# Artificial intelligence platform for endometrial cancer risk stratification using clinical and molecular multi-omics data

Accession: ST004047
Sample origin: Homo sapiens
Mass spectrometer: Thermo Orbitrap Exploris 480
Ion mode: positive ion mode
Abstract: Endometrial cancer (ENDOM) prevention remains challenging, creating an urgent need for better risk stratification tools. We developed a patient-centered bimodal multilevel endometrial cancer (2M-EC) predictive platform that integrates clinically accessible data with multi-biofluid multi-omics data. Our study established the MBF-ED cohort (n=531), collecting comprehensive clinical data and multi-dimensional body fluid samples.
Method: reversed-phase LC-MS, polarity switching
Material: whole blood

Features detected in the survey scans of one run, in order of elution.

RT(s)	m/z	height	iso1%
270	211.144	4.4e6	11
270	315.080	1.2e6	13
270	293.098	5.8e5	-
270	344.207	5.0e5	-
270	453.343	4.4e5	-
270	88.112	4.3e6	-
270	71.029	2.0e6	-
270	606.330	1.1e6	67
270	475.325	6.3e5	34
271	74.060	3.4e6	-
271	70.013	3.1e6	-
271	352.165	6.3e5	-
271	318.181	6.2e5	-
271	445.288	5.9e5	-
272	244.139	6.2e5	-
272	201.073	4.2e5	-
273	79.018	5.2e6	-
273	74.060	3.5e6	-
273	733.331	6.5e5	67
273	467.301	6.2e5	44
273	297.030	5.1e5	17
274	275.049	3.4e6	13
274	267.132	5.2e5	-
274	116.986	2.1e6	-
274	489.314	5.6e5	52
275	120.081	5.5e5	-
275	167.107	5.0e5	-
276	104.992	5.8e6	-
276	268.999	3.8e6	7
276	186.995	3.2e6	-
276	80.948	2.7e6	-
276	344.984	1.8e6	-
276	244.954	1.6e6	-
276	96.922	1.5e6	-
276	135.003	1.5e6	-
276	112.896	1.4e6	-
276	315.080	1.2e6	-
276	82.945	9.8e5	-
276	118.086	8.6e5	-
276	260.928	7.5e5	-
276	162.112	7.5e5	-
276	225.110	7.3e5	-
276	202.969	7.0e5	-
276	447.932	5.7e5	-
276	98.919	5.4e5	-
276	433.004	4.4e5	-
276	114.893	4.2e5	-
277	405.947	6.8e5	-
277	606.330	2.2e6	66
277	533.340	4.4e5	53
278	210.110	1.3e6	-
278	170.118	8.0e5	-
278	617.321	4.3e5	65
279	304.212	6.0e6	16
279	116.986	2.0e6	-
279	555.354	4.7e5	69
280	102.091	2.3e6	-
280	181.028	1.1e6	-
280	989.496	5.8e5	-
281	791.998	6.1e5	-
281	792.199	5.8e5	-
281	989.747	5.5e5	-
282	79.018	4.9e6	-
282	346.222	4.2e5	-
282	130.065	6.7e5	-
282	791.798	6.5e5	-
282	170.060	4.9e5	-
283	102.091	2.5e6	-
283	255.074	2.3e6	13
283	233.092	1.7e6	14
283	252.157	1.6e6	14
283	273.168	1.4e6	13
283	215.082	9.3e5	-
283	564.302	8.4e5	40
283	212.164	8.0e5	-
283	279.105	7.1e5	-
283	187.087	1.8e6	10
283	277.056	1.1e6	-
283	159.092	5.4e5	-
283	120.081	4.6e5	-
283	665.245	4.3e5	-
285	304.212	2.8e6	16
285	254.173	1.9e6	13
285	71.029	1.8e6	-
285	136.062	5.5e5	-
285	214.180	4.6e5	-
285	315.080	1.8e6	-
285	88.023	1.4e6	-
285	293.098	7.6e5	-
285	337.062	7.4e5	-
285	243.157	4.9e5	-
285	433.236	4.7e5	-
286	90.526	2.5e6	-
286	102.091	2.4e6	-
286	135.084	6.6e5	-
287	74.060	4.1e6	-
287	143.118	1.4e6	-
287	70.013	2.2e6	-
287	75.055	1.2e6	-
287	174.021	5.2e5	-
288	436.153	4.1e5	-
289	104.992	3.4e6	-
289	276.127	1.3e6	-
289	267.979	2.1e6	11
289	265.981	1.9e6	15
289	283.008	1.5e6	11
289	242.284	1.4e6	16
289	123.117	6.6e5	-
289	776.836	4.4e5	70
290	247.108	4.7e5	-
291	70.013	2.2e6	-
291	523.001	4.6e5	-
292	245.129	4.3e5	-
292	206.081	1.0e6	-
292	391.238	6.8e5	-
292	552.352	5.3e5	67
292	537.676	4.2e5	74
293	250.045	1.3e6	15
294	80.050	1.6e6	10
294	88.023	1.4e6	-
294	98.512	1.1e6	-
294	340.047	6.7e5	-
294	223.094	5.3e5	-
294	201.112	5.1e5	-
294	159.016	4.3e5	-
294	567.027	4.1e5	135
294	160.039	4.6e6	11
294	149.023	4.6e6	8
294	102.091	2.8e6	-
294	171.005	2.6e6	11
294	72.081	2.3e6	-
294	90.526	2.3e6	-
294	158.049	1.5e6	-
294	200.059	1.2e6	-
294	280.035	9.8e5	-
294	258.053	7.9e5	-
294	99.531	7.9e5	-
294	346.063	6.3e5	-
294	302.087	4.7e5	-
294	133.028	4.6e5	-
294	299.070	4.3e5	-
295	311.269	2.5e6	17
295	333.251	1.9e6	-
295	369.322	5.1e5	-
295	164.930	4.8e5	-
295	304.300	4.2e5	-
295	218.211	1.8e6	-
295	128.107	5.2e5	-
295	611.053	4.8e5	-
296	88.112	5.9e6	-
296	79.018	4.3e6	-
296	104.992	2.6e6	-
297	116.986	1.8e6	-
299	74.060	4.8e6	-
299	308.183	7.6e5	-
299	174.185	7.3e5	-
300	341.110	1.6e6	17
300	302.102	1.4e6	20
300	406.150	1.3e6	22
300	323.100	9.4e5	22
301	301.118	6.2e6	16
301	88.112	6.1e6	-
301	283.108	1.4e6	13
301	319.128	5.9e5	-
301	554.260	5.6e5	-
301	528.279	3.7e6	60
301	353.116	1.1e6	22
301	539.270	7.4e5	43
301	375.098	4.5e5	-
302	255.157	2.1e6	11
302	623.247	9.0e5	35
302	309.126	6.0e5	-
303	81.070	1.5e6	-
304	102.091	2.9e6	-
304	285.167	2.0e6	-
304	88.023	1.2e6	-
304	805.408	1.0e6	38
304	336.063	9.2e5	-
305	133.142	1.3e6	-
305	453.270	6.7e5	-
305	170.060	5.7e5	-
305	193.086	5.5e6	13
305	157.133	4.4e6	-
305	221.081	2.5e6	10
305	84.081	2.5e6	-
305	295.049	1.2e6	-
305	261.073	1.1e6	-
305	377.052	5.6e5	-
305	295.058	5.3e5	-
305	318.064	5.0e5	-
305	112.978	4.8e5	-
305	331.128	4.7e5	-
305	277.038	4.6e5	-
305	507.207	4.5e5	-
305	156.011	4.5e5	-
306	104.992	3.4e6	-
306	90.526	2.1e6	-
306	75.055	1.5e6	-
306	323.047	1.4e6	-
306	119.126	1.3e6	-
